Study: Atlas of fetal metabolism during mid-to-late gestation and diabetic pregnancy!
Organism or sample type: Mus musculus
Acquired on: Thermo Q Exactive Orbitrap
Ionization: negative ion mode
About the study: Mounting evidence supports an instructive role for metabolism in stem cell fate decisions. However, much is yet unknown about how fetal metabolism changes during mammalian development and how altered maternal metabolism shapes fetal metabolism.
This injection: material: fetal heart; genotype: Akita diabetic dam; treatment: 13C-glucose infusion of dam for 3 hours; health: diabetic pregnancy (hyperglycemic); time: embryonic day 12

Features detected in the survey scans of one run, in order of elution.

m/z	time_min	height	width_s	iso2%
127.0497	4.22	1.6e4	48	-
89.0265	4.27	2.0e5	33	-
245.0768	4.27	1.4e5	33	-
239.1391	4.27	1.3e5	285	-
165.0755	4.27	1.1e5	20	-
221.0111	4.27	9.1e4	26	-
182.9552	4.27	7.5e4	109	-
92.0099	4.27	6.7e4	29	-
157.0117	4.27	5.0e4	17	-
224.0212	4.27	4.8e4	23	-
162.0757	4.27	4.6e4	29	-
279.0380	4.27	3.9e4	32	-
149.0544	4.27	3.6e4	26	-
166.0765	4.27	3.3e4	150	-
361.1490	4.27	2.5e4	20	-
432.1426	4.27	2.5e4	42	-
269.1022	4.27	2.4e4	74	-
346.1177	4.27	2.3e4	17	-
235.0964	4.27	1.9e4	26	-
110.0343	4.27	1.8e4	17	-
85.0028	4.27	1.7e4	144	-
116.0338	4.33	1.7e5	54	-
92.0433	4.33	1.7e5	36	-
226.0822	4.33	1.4e5	36	-
339.0490	4.33	1.1e5	17	-
347.1100	4.33	6.8e4	39	-
166.0603	4.33	6.3e4	26	-
181.0163	4.33	5.6e4	20	-
219.0762	4.33	4.7e4	23	-
122.0709	4.33	4.3e4	26	-
166.0293	4.33	3.7e4	74	-
227.0914	4.33	3.6e4	84	-
306.0671	4.33	3.5e4	17	-
118.0495	4.33	3.4e4	55	-
231.1227	4.33	2.9e4	39	-
195.0862	4.33	2.5e4	20	-
260.1283	4.33	2.1e4	84	-
183.1013	4.33	1.8e4	51	-
207.0762	4.39	2.3e5	23	-
197.0208	4.39	2.2e5	29	-
